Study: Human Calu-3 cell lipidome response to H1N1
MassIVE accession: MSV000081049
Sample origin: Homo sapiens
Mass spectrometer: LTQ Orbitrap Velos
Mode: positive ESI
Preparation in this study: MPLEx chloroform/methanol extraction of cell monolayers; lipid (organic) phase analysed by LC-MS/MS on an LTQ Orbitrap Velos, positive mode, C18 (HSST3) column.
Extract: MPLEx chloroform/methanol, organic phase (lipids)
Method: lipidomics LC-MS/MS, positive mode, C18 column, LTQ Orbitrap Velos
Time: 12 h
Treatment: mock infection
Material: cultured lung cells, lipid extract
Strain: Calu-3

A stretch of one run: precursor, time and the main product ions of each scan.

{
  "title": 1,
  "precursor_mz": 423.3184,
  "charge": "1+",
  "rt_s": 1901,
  "mz_values": [311.1486,353.2114,363.2324,367.2763,382.2132,405.3235,406.2763,414.7283],
  "intensity_values": [148,48,78,999,190,215,57,53]
}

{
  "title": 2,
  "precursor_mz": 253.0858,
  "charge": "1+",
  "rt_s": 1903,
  "mz_values": [95.0843,108.9250,109.0998,116.9664,121.1000,123.1154,126.9355,132.9612,137.1308,138.9915,150.9536,150.9709,168.9815,183.1140,192.9991,195.0330,196.1669,197.1284,211.0276,211.9112,217.1926,227.9244,229.9201,235.1639,235.2018,239.9156],
  "intensity_values": [109,798,143,533,64,66,150,229,46,43,173,44,999,48,118,440,47,77,80,66,48,42,673,43,61,148]
}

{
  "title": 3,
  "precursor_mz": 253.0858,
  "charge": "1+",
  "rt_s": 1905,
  "mz_values": [59.0800,111.1003,168.9435,174.9867,176.9925,193.0508,194.9943,196.0284,207.1716,210.9639,217.1189,235.1176,236.0439],
  "intensity_values": [194,47,79,82,48,421,999,58,43,870,120,734,82]
}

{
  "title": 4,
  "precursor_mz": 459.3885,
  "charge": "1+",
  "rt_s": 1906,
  "mz_values": [123.0820,175.0660,221.1682,239.2719,275.2563,289.3552,305.0469,312.0390,313.1821,316.2216,323.1722,341.2242,343.3885,353.1198,358.9891,361.2197,385.3449,393.2882,399.2388,401.0048,403.2543,431.3862,435.3824,441.2633,442.3329,450.4395],
  "intensity_values": [67,92,44,45,42,80,51,49,63,61,88,59,52,46,199,60,105,43,385,611,714,91,41,999,533,83]
}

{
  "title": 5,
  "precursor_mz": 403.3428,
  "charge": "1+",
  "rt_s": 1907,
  "mz_values": [273.2976,365.3078,366.3117,367.3111,383.3638,384.3325,385.3457],
  "intensity_values": [45,47,197,559,46,318,999]
}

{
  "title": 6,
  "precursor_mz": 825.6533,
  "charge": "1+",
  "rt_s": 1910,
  "mz_values": [423.3517,424.3394,425.3457,807.6251],
  "intensity_values": [555,999,590,54]
}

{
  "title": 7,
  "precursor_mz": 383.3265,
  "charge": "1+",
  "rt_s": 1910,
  "mz_values": [153.0709,163.0651,173.1757,175.1402,177.2293,207.2534,229.1994,251.1945,257.1886,287.3482,295.2742,299.1805,307.2175,323.3813,341.1017,342.3660,347.2712,365.4489,366.3755,383.3238],
  "intensity_values": [29,24,49,52,27,38,68,47,74,22,22,21,25,128,32,112,25,268,74,999]
}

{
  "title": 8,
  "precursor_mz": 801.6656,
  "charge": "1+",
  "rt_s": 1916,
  "mz_values": [184.1360,283.1092,339.1768,370.2490,463.4369,508.1597,526.3524,540.4299,547.7581,591.2911,594.8368,603.6545,616.9359,643.6138,672.3715,675.3678,686.4863,703.9111,707.1256,715.4442,725.5242,739.7134,741.7745,742.5685,759.3114,783.4073,786.0239,789.0861],
  "intensity_values": [814,184,190,153,178,184,167,197,217,159,243,297,265,166,157,177,156,161,183,164,376,228,168,999,305,347,372,201]
}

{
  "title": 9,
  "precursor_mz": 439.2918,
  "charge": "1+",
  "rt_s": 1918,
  "mz_values": [223.1447,233.1431,265.2477,267.2317,285.2329,325.0825,327.1544,357.2367,379.1796,381.2709,383.2118,403.1363,407.2336,417.2555,421.2580,422.2462],
  "intensity_values": [59,89,42,62,170,43,62,69,228,82,116,109,46,43,999,212]
}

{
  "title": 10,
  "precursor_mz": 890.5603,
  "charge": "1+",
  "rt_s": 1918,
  "mz_values": [224.9755,489.2177,490.2320,491.2324],
  "intensity_values": [67,175,134,999]
}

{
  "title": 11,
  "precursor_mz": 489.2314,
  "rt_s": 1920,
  "mz_values": [95.0843,97.0999,109.0997,206.9792,222.9732,223.9748,224.9755,485.1988,486.2004,487.2131,489.2289],
  "intensity_values": [62,62,51,55,999,147,144,90,108,280,369]
}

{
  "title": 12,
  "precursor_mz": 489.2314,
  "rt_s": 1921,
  "mz_values": [401.1271,433.1379,445.3645,470.1862,471.4029,472.3914,485.2572,486.3117,487.2002],
  "intensity_values": [92,66,86,58,160,66,114,135,999]
}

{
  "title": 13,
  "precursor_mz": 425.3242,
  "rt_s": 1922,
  "mz_values": [217.2444,283.1320,326.9742,365.1599,366.3333,367.2193,369.2961,381.2919,384.1693,407.3621,408.3622],
  "intensity_values": [46,47,72,96,119,85,81,46,999,476,216]
}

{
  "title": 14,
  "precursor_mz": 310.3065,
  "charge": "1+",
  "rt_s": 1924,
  "mz_values": [198.1703,240.1978,275.2472,292.3203,293.3529],
  "intensity_values": [48,41,550,64,999]
}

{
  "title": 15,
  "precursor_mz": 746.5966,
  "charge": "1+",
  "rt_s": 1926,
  "mz_values": [184.0103,504.2287,605.6691,687.5573,728.5801],
  "intensity_values": [999,43,128,49,101]
}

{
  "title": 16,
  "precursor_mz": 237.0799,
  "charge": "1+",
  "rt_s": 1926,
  "mz_values": [116.9665,134.9767,195.0332,237.0803],
  "intensity_values": [791,100,999,68]
}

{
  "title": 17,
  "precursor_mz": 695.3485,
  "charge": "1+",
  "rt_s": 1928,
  "mz_values": [106.8743,118.9361,121.0089,146.9794,167.2148,184.0706,185.0743,239.9206,273.0862,290.7147,329.2378,330.2471,372.1739,411.0275,411.4951,429.0374,464.9217,504.2113,519.3998,532.2289,533.2350,695.3389],
  "intensity_values": [64,54,43,227,65,999,142,54,54,57,501,106,58,226,50,145,53,99,61,79,83,540]
}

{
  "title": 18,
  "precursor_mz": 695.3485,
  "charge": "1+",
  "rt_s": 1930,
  "mz_values": [184.0513,326.0241,330.2985,410.2996,411.1179,423.2494,468.3324,478.4765,494.8400,496.4355,497.7046,506.5693,511.4822,553.3911,562.4043,597.8016,621.5071,633.1111,634.9161,635.5206,636.4653,650.7742,651.3791,653.4280,676.7817,677.5780,678.5084,685.7961],
  "intensity_values": [166,188,331,245,667,266,275,193,158,348,245,416,163,164,164,405,198,307,383,554,342,228,380,318,777,999,286,240]
}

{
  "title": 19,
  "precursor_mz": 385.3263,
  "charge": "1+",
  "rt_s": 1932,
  "mz_values": [95.0843,97.0636,97.1000,107.0841,109.0998,111.1153,121.0996,123.1152,133.0994,135.1149,145.0994,147.1147,149.1303,159.1145,161.1303,163.1458,173.1301,177.1252,199.1452,205.1924,213.1601,219.2079,241.1921,255.2072,275.2694,293.2794,324.3217,367.3332],
  "intensity_values": [295,124,231,172,299,137,367,152,92,422,85,107,318,269,195,140,116,110,87,113,106,106,85,157,389,345,828,999]
}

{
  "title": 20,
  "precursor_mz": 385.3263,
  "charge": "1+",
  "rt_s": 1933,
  "mz_values": [273.1819,275.2793,293.2833,311.3075,324.3424,367.3253],
  "intensity_values": [48,68,420,162,122,999]
}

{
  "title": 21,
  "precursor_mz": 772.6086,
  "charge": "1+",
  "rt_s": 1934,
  "mz_values": [184.0149,713.4811,754.6368,755.6161],
  "intensity_values": [302,87,89,999]
}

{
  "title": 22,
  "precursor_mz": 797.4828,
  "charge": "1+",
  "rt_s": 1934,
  "mz_values": [146.9796,184.0704,185.0741,592.5676,614.4803,738.5359],
  "intensity_values": [142,999,120,88,71,134]
}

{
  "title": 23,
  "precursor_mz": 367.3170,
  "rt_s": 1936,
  "mz_values": [145.1667,147.1404,149.1646,159.1821,173.1767,199.2487,213.2227,219.2166,227.2173,233.2800,241.2098,255.2513,275.2766,293.2966,307.2658,309.0178,311.3163,331.3677,340.0069,349.3347],
  "intensity_values": [82,75,52,73,48,72,63,70,58,47,108,124,225,848,187,999,215,43,349,381]
}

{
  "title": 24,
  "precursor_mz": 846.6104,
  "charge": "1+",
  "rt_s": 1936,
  "mz_values": [146.9799,184.0705,185.0748,323.2204,341.2298,661.6049,663.4823],
  "intensity_values": [41,999,54,52,50,61,141]
}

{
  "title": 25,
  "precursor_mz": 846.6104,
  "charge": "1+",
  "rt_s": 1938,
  "mz_values": [184.1146,562.2800,582.2925,605.6678,632.2860,636.6536,660.7070,661.7261,679.6642,688.6256,705.6265,718.4707,722.3170,748.9197,759.5339,772.3873,786.8190,787.6232,804.3937,810.5905,814.6411,817.4041,825.0144,828.6659,829.4166,830.2933,831.8058,837.7318],
  "intensity_values": [168,89,67,101,87,93,80,999,102,107,62,71,64,127,216,75,127,740,95,103,234,68,102,910,140,76,108,59]
}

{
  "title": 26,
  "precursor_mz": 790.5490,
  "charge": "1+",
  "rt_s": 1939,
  "mz_values": [184.0578,185.1709,591.3798,605.6823,607.5850,644.4938,649.5505,724.9543,731.6267,745.3040,768.3845,772.5931,773.3878,774.0104,781.6272],
  "intensity_values": [105,47,160,999,47,41,80,41,699,72,52,169,122,62,161]
}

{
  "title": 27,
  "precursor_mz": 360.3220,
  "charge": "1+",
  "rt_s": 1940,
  "mz_values": [105.0684,122.0947,320.8496,360.3213],
  "intensity_values": [347,639,54,999]
}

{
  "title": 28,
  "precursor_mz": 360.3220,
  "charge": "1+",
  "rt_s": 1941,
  "mz_values": [105.0133,122.0418,342.2046,343.2794,360.3169],
  "intensity_values": [148,463,73,41,999]
}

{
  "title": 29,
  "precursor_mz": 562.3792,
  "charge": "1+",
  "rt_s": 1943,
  "mz_values": [95.0841,97.0999,104.1054,107.0844,109.0998,121.0993,135.1140,155.0072,184.0699,227.1972,269.0429,274.2127,296.9438,361.2799,362.2831,379.2914,390.3669,421.3610],
  "intensity_values": [154,66,90,52,108,92,83,69,49,43,103,84,74,999,414,62,208,911]
}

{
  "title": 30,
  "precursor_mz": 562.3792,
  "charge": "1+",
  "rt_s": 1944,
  "mz_values": [361.3408,362.2462,421.3256,504.3591,544.3806,545.3544],
  "intensity_values": [100,62,290,48,999,63]
}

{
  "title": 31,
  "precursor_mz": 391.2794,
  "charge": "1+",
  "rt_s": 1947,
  "mz_values": [113.0792,148.9883,167.0508,261.0764,279.1142],
  "intensity_values": [391,331,64,999,449]
}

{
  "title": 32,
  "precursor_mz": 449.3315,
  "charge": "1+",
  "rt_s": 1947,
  "mz_values": [242.9717,245.2420,265.0659,277.0923,308.9304,319.2673,331.2257,335.1252,360.9001,377.0647,387.3365,389.1435,391.2734,393.1493,404.6958,407.2025,408.2678,410.9939,417.3525,421.3008,431.3412,432.3003],
  "intensity_values": [93,49,50,68,44,54,53,50,42,71,97,173,132,164,84,135,69,154,67,55,999,231]
}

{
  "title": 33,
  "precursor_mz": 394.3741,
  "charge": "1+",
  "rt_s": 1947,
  "mz_values": [112.0741,135.1596,151.0249,182.0797,188.7803,202.1297,209.1126,312.2474,362.3127,376.3320],
  "intensity_values": [562,292,362,324,331,283,448,826,999,344]
}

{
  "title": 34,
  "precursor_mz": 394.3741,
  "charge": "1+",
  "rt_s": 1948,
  "mz_values": [71.0823,113.0018,150.9332,262.2659,264.1641,282.2043,306.3709,307.3091,313.7582,319.0720,329.2798,331.1780,334.2786,336.2556,348.4299,349.2850,350.2468,351.4230,352.3424,359.2740,362.3453,365.2379,366.3584,375.1985,376.2291,377.3504,384.9590,385.7918],
  "intensity_values": [44,47,46,45,118,113,92,74,50,55,72,79,88,43,78,53,47,53,43,45,123,44,80,58,999,392,50,53]
}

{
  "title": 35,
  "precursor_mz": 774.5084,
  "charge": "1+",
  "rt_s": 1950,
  "mz_values": [184.0242,210.1880,299.2434,375.2373,390.3618,406.2440,468.1502,491.2652,518.5741,530.4967,567.8398,574.4757,586.5303,589.6993,591.3447,598.0291,633.8721,689.5394,697.3967,711.0543,715.5333,731.8208,732.4672,734.0636,738.4486,756.6016,757.7435,766.0895],
  "intensity_values": [999,63,67,94,62,167,80,147,69,95,62,97,213,177,63,80,166,334,107,202,97,129,102,87,133,644,412,226]
}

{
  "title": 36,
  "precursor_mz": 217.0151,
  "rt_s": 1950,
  "mz_values": [98.9740,111.0426,114.0897,115.0485,120.9801,133.0990,138.9907,147.1144,155.0679,157.0944,158.0097,158.9460,158.9962,161.1306,173.0782,174.9683,175.9828,177.0057,187.0015,199.0947,217.0147],
  "intensity_values": [13,54,51,27,14,13,40,11,198,39,12,12,8,14,122,13,25,106,24,11,999]
}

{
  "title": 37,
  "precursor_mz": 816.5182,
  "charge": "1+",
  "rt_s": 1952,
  "mz_values": [184.0948,223.8306,336.2473,397.3007,448.1542,461.4358,471.3182,532.0984,554.4242,597.5235,613.3630,620.3738,631.8735,633.5753,635.7896,654.1775,663.7079,711.4536,715.2871,716.6154,731.4635,742.7217,749.5836,757.5919,774.1252,784.7341,798.6886,799.7400],
  "intensity_values": [172,78,78,121,68,91,71,236,78,73,85,69,262,70,90,151,104,75,89,81,205,80,132,250,88,87,999,696]
}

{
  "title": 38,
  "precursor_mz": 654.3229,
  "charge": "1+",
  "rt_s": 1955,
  "mz_values": [370.1528,498.3921,503.9589,548.8481,569.4022,598.3278,618.3449,626.5632,636.4273,637.4895,638.5897],
  "intensity_values": [81,43,43,44,61,72,85,49,280,999,59]
}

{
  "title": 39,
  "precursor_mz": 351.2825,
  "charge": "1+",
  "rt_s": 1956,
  "mz_values": [183.1353,191.1318,197.1277,249.1812,263.0324,275.2730,277.1908,285.2872,291.0680,293.3452,301.2610,309.1406,315.3194,323.3567,333.3143,334.2739,337.2063,349.1205,351.2866],
  "intensity_values": [25,40,26,22,31,30,27,41,68,49,41,83,57,41,558,103,22,23,999]
}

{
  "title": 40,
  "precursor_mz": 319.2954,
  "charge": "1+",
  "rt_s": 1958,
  "mz_values": [93.0687,95.0843,97.0999,98.9827,107.0841,109.0997,119.0838,121.0994,123.1151,133.0991,135.1149,137.1304,147.1146,149.1302,151.1458,161.1302,163.1457,165.1613,175.1452,189.1611,203.1759,235.2021,245.2228,263.2334,273.2169,287.2336,301.2847,319.2943],
  "intensity_values": [73,558,73,57,83,485,53,175,321,93,150,160,83,83,109,69,75,55,53,37,50,36,49,50,44,35,193,999]
}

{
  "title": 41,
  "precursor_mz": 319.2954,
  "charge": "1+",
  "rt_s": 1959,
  "mz_values": [109.0344,123.1132,135.0344,151.1064,163.1330,189.2354,191.1985,208.9080,217.1502,221.0819,235.2766,249.2709,259.1817,263.2907,269.3186,273.2756,275.1225,277.1503,287.2265,301.2813,302.2599],
  "intensity_values": [128,49,64,91,67,55,62,69,48,114,87,73,114,64,85,218,55,41,192,999,58]
}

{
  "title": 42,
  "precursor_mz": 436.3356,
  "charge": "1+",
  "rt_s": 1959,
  "mz_values": [98.9829,124.9984,184.0699,210.9467,212.9441],
  "intensity_values": [999,88,89,146,84]
}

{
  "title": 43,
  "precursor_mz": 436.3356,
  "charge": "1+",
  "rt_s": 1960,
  "mz_values": [210.9023,249.2375,278.3386,322.9578,323.9386,324.9532,336.2601,351.0182,378.2990,390.4215,391.2661,397.9938,418.3358,419.3068],
  "intensity_values": [47,51,56,199,106,145,44,46,49,125,999,48,322,89]
}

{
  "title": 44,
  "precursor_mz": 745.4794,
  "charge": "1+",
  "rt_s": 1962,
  "mz_values": [203.0831,219.1140,672.4127,727.8846,728.5166],
  "intensity_values": [62,999,116,123,257]
}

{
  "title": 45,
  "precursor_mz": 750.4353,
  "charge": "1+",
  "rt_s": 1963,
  "mz_values": [152.0045,184.0705,185.0909,219.1710,241.1526,314.1065,370.1685,532.2697,588.3308,750.4346],
  "intensity_values": [40,32,17,63,20,215,82,192,16,999]
}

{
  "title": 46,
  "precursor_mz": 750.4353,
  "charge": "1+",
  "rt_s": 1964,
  "mz_values": [314.0694,370.1476,532.2871,533.3126,588.3450,750.4445],
  "intensity_values": [249,100,710,36,58,999]
}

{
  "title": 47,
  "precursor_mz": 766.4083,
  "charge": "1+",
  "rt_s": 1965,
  "mz_values": [184.0491,425.1737,456.2988,529.1895,548.3443,588.1509,591.1165,607.4827,624.4487,625.5751,636.7776,640.3907,668.4751,681.1913,682.3212,694.4072,705.6556,707.4094,708.5692,721.5309,722.4025,723.7942,724.6228,728.6693,731.5765,747.5007,748.4927,749.5909],
  "intensity_values": [100,44,44,46,229,44,85,62,66,93,49,41,255,76,95,64,62,739,120,45,86,56,55,49,74,109,139,999]
}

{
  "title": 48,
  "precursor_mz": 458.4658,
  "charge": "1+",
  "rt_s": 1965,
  "mz_values": [91.0531,212.2343,366.4045,458.4654],
  "intensity_values": [88,228,468,999]
}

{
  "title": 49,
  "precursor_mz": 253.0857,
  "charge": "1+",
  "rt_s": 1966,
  "mz_values": [95.0844,97.0995,98.9833,108.9249,109.0993,116.9662,121.0989,123.1155,126.9352,132.9607,135.1150,138.9903,150.9532,150.9714,168.9813,193.0000,195.0330,195.0973,196.1666,211.0278,211.9102,217.1923,229.9198,235.1631,235.2015,239.9160],
  "intensity_values": [95,47,68,714,87,469,62,82,93,233,40,49,147,55,999,124,430,45,104,95,47,57,560,75,42,152]
}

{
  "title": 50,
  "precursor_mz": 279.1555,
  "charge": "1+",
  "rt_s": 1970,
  "mz_values": [121.0629,149.0504,167.0139,167.8568,169.0703,195.2303,203.0386,205.0946,207.1380,217.0934,221.1138,233.2057,236.0834,237.0430,237.9630,243.1911,261.2437,262.0995],
  "intensity_values": [62,674,741,40,45,66,47,662,144,133,101,263,74,135,61,68,999,182]
}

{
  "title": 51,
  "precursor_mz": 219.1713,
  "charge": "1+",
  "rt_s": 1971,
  "mz_values": [95.0150,107.1006,109.1437,135.1020,145.1850,159.0387,163.1808,173.2192,173.9807,178.2235,183.0980,190.2083,191.1225,201.1742,202.1927,204.1893],
  "intensity_values": [104,144,203,528,753,666,643,94,55,411,77,110,280,999,110,131]
}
